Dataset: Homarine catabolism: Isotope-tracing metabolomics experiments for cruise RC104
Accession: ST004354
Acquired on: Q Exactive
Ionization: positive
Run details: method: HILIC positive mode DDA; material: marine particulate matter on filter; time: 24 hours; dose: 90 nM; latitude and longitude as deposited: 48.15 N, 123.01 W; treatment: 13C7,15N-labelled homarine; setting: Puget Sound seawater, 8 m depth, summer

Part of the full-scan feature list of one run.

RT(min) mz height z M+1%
11.07 715.5449 9.6e3 - -
11.07 244.1179 9.2e3 - -
11.07 256.2632 8.7e3 - -
11.07 352.1598 8.5e3 - -
11.07 169.1699 8.4e3 - -
11.07 136.0508 8.0e3 - -
11.07 139.0502 6.8e3 - -
11.07 77.0392 6.7e3 - -
11.09 177.0951 2.6e4 - -
11.09 251.1121 2.4e4 - -
11.09 253.1818 2.2e4 - -
11.09 234.1085 2.1e4 - -
11.09 123.0489 1.3e4 - -
11.09 174.0106 1.2e4 - -
11.09 245.0954 1.1e4 - -
11.09 173.0921 9.7e3 - -
11.09 355.1213 9.3e3 - -
11.09 236.0738 9.0e3 - -
11.09 164.9598 7.9e3 - -
11.09 107.0607 6.9e3 - -
11.09 73.0403 6.7e3 - -
11.11 211.9842 8.1e4 - -
11.11 203.1390 1.6e4 - -
11.11 170.9936 1.3e4 - -
11.11 178.0984 1.1e4 - -
11.11 161.0141 9.3e3 - -
11.14 194.0097 6.4e4 - -
11.14 277.1439 1.6e4 - -
11.14 202.0034 1.3e4 - -
11.14 607.0100 9.7e3 - -
11.14 183.1089 9.1e3 - -
11.14 188.0918 7.1e3 - -
11.14 492.3235 6.7e3 - -
11.16 191.1026 4.2e4 - -
11.16 215.0891 2.0e4 - -
11.16 196.1194 1.6e4 - -
11.16 143.0036 1.5e4 - -
11.16 192.0996 1.5e4 - -
11.16 160.1080 1.4e4 - -
11.16 94.5472 1.4e4 - -
11.16 228.2322 1.0e4 - -
11.16 214.1184 8.5e3 - -
11.16 193.0819 8.3e3 - -
11.16 186.1852 7.0e3 - -
11.18 161.0921 3.3e4 - -
11.18 141.0064 3.1e4 - -
11.18 217.1183 2.2e4 - -
11.18 159.0170 1.6e4 - -
11.18 429.1370 1.2e4 - -
11.18 213.9812 1.2e4 - -
11.18 366.4985 1.1e4 - -
11.18 183.9959 9.2e3 - -
11.20 161.0630 4.6e4 - -
11.20 146.0811 2.0e4 - -
11.20 197.1165 2.0e4 - -
11.20 157.9874 1.4e4 - -
11.20 288.1287 1.3e4 - -
11.20 293.9301 1.1e4 - -
11.20 291.9330 1.1e4 - -
11.20 121.0627 1.0e4 - -
11.20 235.0155 1.0e4 - -
11.20 205.1182 9.7e3 - -
11.20 90.5263 6.7e3 - -
11.23 198.0972 6.8e4 - -
11.23 332.0752 5.0e4 - -
11.23 216.9396 2.7e4 - -
11.23 173.9161 2.4e4 - -
11.23 247.1288 2.0e4 - -
11.23 200.9622 1.6e4 - -
11.23 307.9105 1.1e4 - -
11.23 143.0451 9.9e3 - -
11.23 348.0701 8.6e3 - -
11.23 268.8811 8.3e3 - -
11.23 266.8841 8.3e3 - -
11.25 226.1283 6.1e4 - -
11.25 214.9425 4.5e4 - -
11.25 198.9650 2.0e4 - -
11.25 231.8746 1.6e4 - -
11.25 175.9132 1.5e4 - -
11.25 233.8716 1.4e4 - -
11.25 178.4556 1.1e4 - -
11.25 179.6947 9.5e3 - -
11.25 196.0638 9.3e3 - -
11.25 183.0363 8.5e3 - -
11.25 172.0967 8.4e3 - -
11.25 173.1285 7.9e3 - -
11.27 124.0412 8.1e4 - -
11.27 80.9484 7.6e4 - -
11.27 180.0730 6.7e4 - -
11.27 175.0713 5.1e4 - -
11.27 74.0607 4.6e4 - -
11.27 284.1967 4.1e4 - -
11.27 296.0208 2.9e4 - -
11.27 99.0445 2.8e4 - -
11.27 82.9455 2.5e4 - -
11.27 155.0872 2.5e4 - -
11.27 214.9745 2.2e4 - -
11.27 141.1386 2.1e4 - -
11.27 280.0430 2.0e4 - -
11.27 96.9222 1.5e4 - -
11.27 316.1603 1.2e4 - -
11.27 230.9520 1.1e4 - -
11.27 140.0818 8.7e3 - -
11.27 234.1336 7.1e3 - -
11.30 117.1137 5.0e4 - -
11.30 246.1102 3.4e4 - -
11.30 220.1179 3.2e4 - -
11.30 164.0294 2.3e4 - -
11.30 225.2072 2.1e4 - -
11.30 230.0897 1.9e4 - -
11.30 158.0812 1.9e4 - -
11.30 145.1335 1.3e4 - -
11.30 155.9499 1.1e4 - -
11.30 392.2873 8.3e3 - -
11.32 184.0455 5.0e4 - -
11.32 140.0019 4.3e4 - -
11.32 102.0553 4.2e4 - -
11.32 165.0509 3.7e4 - -
11.32 218.1387 3.1e4 - -
11.32 242.1151 2.8e4 - -
11.32 165.0009 2.4e4 - -
11.32 219.0175 2.3e4 - -
11.32 274.1872 2.0e4 - -
11.32 202.9216 1.9e4 - -
11.32 121.0691 1.8e4 - -
11.32 203.0402 1.7e4 - -
11.32 186.9440 1.5e4 - -
11.32 158.9965 1.4e4 - -
11.32 243.0325 1.4e4 - -
11.32 399.0808 1.2e4 - -
11.32 162.9844 1.2e4 - -
11.32 186.1965 1.0e4 - -
11.32 204.0868 7.6e3 - -
11.32 282.0132 7.6e3 - -
11.34 181.0284 7.5e4 - -
11.34 100.1125 5.9e4 - -
11.34 269.1052 4.4e4 1 24
11.34 138.0550 3.7e4 - -
11.34 285.1443 2.6e4 - -
11.34 158.9861 2.2e4 - -
11.34 222.0049 1.8e4 - -
11.34 338.1820 1.6e4 - -
11.34 202.9603 1.5e4 - -
11.34 215.1456 1.3e4 - -
11.34 293.0842 1.3e4 - -
11.34 186.0999 1.1e4 - -
11.34 352.2592 1.1e4 - -
11.34 206.0275 9.8e3 - -
11.34 141.1134 8.2e3 - -
11.34 158.1540 7.8e3 - -
11.37 219.1339 4.4e4 - -
11.37 146.0755 2.9e4 - -
11.37 200.0231 2.8e4 - -
11.37 180.9784 2.8e4 - -
11.37 183.1605 2.5e4 - -
11.37 76.0763 1.8e4 - -
11.37 284.1063 1.3e4 - -
11.37 290.2687 9.2e3 - -
11.37 159.0304 7.3e3 - -
11.39 206.1023 7.3e4 1 11
11.39 230.0958 2.2e4 - -
11.39 167.0484 2.0e4 - -
11.39 296.0569 1.7e4 - -
11.39 143.0189 1.7e4 - -
11.39 302.0738 1.3e4 - -
11.39 323.0637 1.2e4 - -
11.39 190.1186 1.2e4 - -
11.39 160.1808 8.7e3 - -
11.39 107.9672 7.7e3 - -
11.39 73.0655 7.7e3 - -
11.39 232.1656 7.6e3 - -
11.39 189.1234 6.9e3 - -
11.41 234.0770 5.7e4 - -
11.41 184.0733 3.6e4 - -
11.41 296.0658 2.9e4 - -
11.41 194.0775 2.8e4 - -
11.41 383.1159 2.3e4 - -
11.41 259.0100 2.1e4 - -
11.41 259.1070 2.0e4 - -
11.41 244.0791 1.8e4 - -
11.41 219.0265 1.7e4 - -
11.41 483.0606 1.6e4 - -
11.41 131.0816 1.6e4 - -
11.41 403.1934 1.2e4 - -
11.41 250.0509 1.2e4 - -
11.41 154.0049 7.8e3 - -
11.41 285.2000 6.9e3 - -
11.41 131.0340 6.8e3 - -
11.44 230.0788 4.4e4 - -
11.44 336.0873 3.4e4 - -
11.44 158.1652 3.0e4 - -
11.44 143.1543 3.0e4 - -
11.44 344.0321 2.4e4 - -
11.44 133.0739 2.3e4 - -
11.44 93.0655 2.0e4 - -
11.44 321.1059 1.7e4 - -
11.44 362.0835 1.6e4 - -
11.44 277.0835 1.6e4 - -
11.44 221.0185 1.3e4 - -
11.44 94.0625 1.3e4 - -
